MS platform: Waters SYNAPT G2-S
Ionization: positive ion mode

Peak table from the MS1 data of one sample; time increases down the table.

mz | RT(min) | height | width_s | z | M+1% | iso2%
193.123 | 2.41 | 2.7e3 | 5 | - | - | -
224.060 | 2.41 | 2.6e3 | 4 | - | - | -
151.112 | 2.41 | 2.3e3 | 5 | - | - | -
123.117 | 2.41 | 1.9e3 | 5 | - | - | -
214.103 | 2.41 | 9.9e2 | 5 | - | - | -
285.113 | 2.41 | 8.6e2 | 7 | - | - | -
425.178 | 2.43 | 3.1e3 | 6 | - | - | -
207.065 | 2.43 | 2.9e3 | 6 | - | - | -
133.102 | 2.43 | 2.2e3 | 6 | - | - | -
135.044 | 2.43 | 1.6e3 | 5 | - | - | -
337.159 | 2.43 | 1.3e3 | 5 | - | - | -
359.167 | 2.43 | 1.1e3 | 6 | - | - | -
442.171 | 2.43 | 8.9e2 | 6 | - | - | -
147.044 | 2.43 | 7.4e2 | 19 | - | - | -
246.092 | 2.43 | 7.3e2 | 8 | - | - | -
201.125 | 2.43 | 6.9e2 | 11 | - | - | -
284.092 | 2.43 | 5.0e2 | 7 | - | - | -
175.148 | 2.45 | 4.0e3 | 4 | - | - | -
235.108 | 2.45 | 4.0e3 | 7 | - | - | -
454.204 | 2.45 | 3.9e3 | 6 | - | - | -
177.128 | 2.45 | 1.4e3 | 5 | - | - | -
322.131 | 2.45 | 1.2e3 | 5 | - | - | -
307.114 | 2.45 | 7.0e2 | 19 | - | - | -
264.121 | 2.47 | 6.1e3 | 5 | - | - | -
224.128 | 2.47 | 4.3e3 | 5 | 1 | 16 | -
242.139 | 2.47 | 2.7e3 | 3 | - | - | -
281.136 | 2.47 | 6.5e2 | 15 | - | - | -
109.101 | 2.49 | 4.5e3 | 8 | - | - | -
127.112 | 2.49 | 4.2e3 | 4 | - | - | -
426.175 | 2.49 | 3.4e3 | 8 | - | - | -
151.131 | 2.49 | 3.0e3 | 4 | - | - | -
215.086 | 2.49 | 1.5e3 | 5 | - | - | -
243.081 | 2.49 | 1.3e3 | 8 | - | - | -
167.106 | 2.49 | 1.1e3 | 7 | - | - | -
311.183 | 2.49 | 1.1e3 | 8 | - | - | -
401.183 | 2.49 | 1.0e3 | 7 | - | - | -
440.186 | 2.49 | 8.9e2 | 8 | - | - | -
293.138 | 2.49 | 8.8e2 | 9 | - | - | -
270.112 | 2.49 | 7.1e2 | 5 | - | - | -
280.116 | 2.49 | 5.7e2 | 6 | - | - | -
239.126 | 2.49 | 5.7e2 | 4 | - | - | -
182.129 | 2.51 | 6.5e3 | 4 | - | - | -
178.086 | 2.51 | 4.8e3 | 8 | 1 | 12 | -
369.152 | 2.51 | 3.2e3 | 4 | - | - | -
407.087 | 2.51 | 2.5e3 | 10 | 1 | 27 | -
294.056 | 2.51 | 2.3e3 | 6 | - | - | -
241.104 | 2.51 | 1.9e3 | 6 | - | - | -
355.173 | 2.51 | 1.9e3 | 5 | - | - | -
209.117 | 2.51 | 8.9e2 | 23 | - | - | -
363.098 | 2.51 | 6.1e2 | 4 | - | - | -
150.092 | 2.52 | 4.6e3 | 6 | - | - | -
181.086 | 2.52 | 2.4e3 | 4 | - | - | -
132.081 | 2.52 | 2.2e3 | 8 | - | - | -
223.096 | 2.52 | 2.0e3 | 4 | - | - | -
246.074 | 2.52 | 1.5e3 | 5 | - | - | -
224.092 | 2.52 | 1.1e3 | 6 | - | - | -
263.088 | 2.52 | 6.8e2 | 8 | - | - | -
451.192 | 2.52 | 4.4e2 | 9 | - | - | -
200.086 | 2.54 | 5.0e3 | 3 | - | - | -
196.095 | 2.54 | 5.0e3 | 4 | - | - | -
427.201 | 2.54 | 3.8e3 | 3 | - | - | -
216.081 | 2.54 | 2.5e3 | 3 | - | - | -
257.108 | 2.54 | 2.1e3 | 4 | - | - | -
258.103 | 2.54 | 2.0e3 | 3 | - | - | -
293.147 | 2.54 | 9.3e2 | 6 | - | - | -
328.187 | 2.54 | 8.2e2 | 5 | - | - | -
155.107 | 2.54 | 6.9e2 | 6 | - | - | -
226.106 | 2.54 | 6.3e2 | 5 | - | - | -
225.070 | 2.54 | 6.3e2 | 6 | - | - | -
212.128 | 2.56 | 5.1e3 | 3 | - | - | -
236.147 | 2.56 | 5.0e3 | 3 | 1 | 21 | -
157.123 | 2.56 | 2.6e3 | 4 | - | - | -
259.097 | 2.56 | 2.5e3 | 4 | - | - | -
148.040 | 2.56 | 2.2e3 | 6 | - | - | -
315.144 | 2.56 | 1.9e3 | 4 | - | - | -
287.092 | 2.56 | 1.8e3 | 4 | - | - | -
197.115 | 2.56 | 1.7e3 | 3 | - | - | -
139.112 | 2.56 | 1.5e3 | 4 | - | - | -
107.050 | 2.56 | 1.5e3 | 3 | - | - | -
375.123 | 2.56 | 1.5e3 | 4 | - | - | -
166.123 | 2.56 | 1.0e3 | 5 | - | - | -
149.060 | 2.56 | 9.4e2 | 5 | - | - | -
227.070 | 2.56 | 6.8e2 | 12 | - | - | -
229.123 | 2.56 | 6.4e2 | 9 | - | - | -
282.131 | 2.56 | 6.0e2 | 4 | - | - | -
333.153 | 2.56 | 5.2e2 | 4 | - | - | -
329.119 | 2.56 | 5.2e2 | 4 | - | - | -
385.146 | 2.58 | 4.7e3 | 4 | - | - | -
264.121 | 2.58 | 4.2e3 | 4 | - | - | -
242.139 | 2.58 | 2.5e3 | 4 | 1 | 17 | -
192.102 | 2.58 | 2.0e3 | 7 | - | - | -
316.123 | 2.58 | 1.3e3 | 7 | - | - | -
201.113 | 2.58 | 1.1e3 | 5 | - | - | -
183.102 | 2.58 | 8.8e2 | 6 | - | - | -
196.133 | 2.58 | 7.9e2 | 6 | - | - | -
520.181 | 2.58 | 4.8e2 | 4 | - | - | -
151.039 | 2.59 | 1.1e3 | 6 | - | - | -
231.102 | 2.59 | 9.9e2 | 5 | - | - | -
313.162 | 2.59 | 9.0e2 | 9 | - | - | -
227.086 | 2.59 | 6.0e2 | 4 | - | - | -
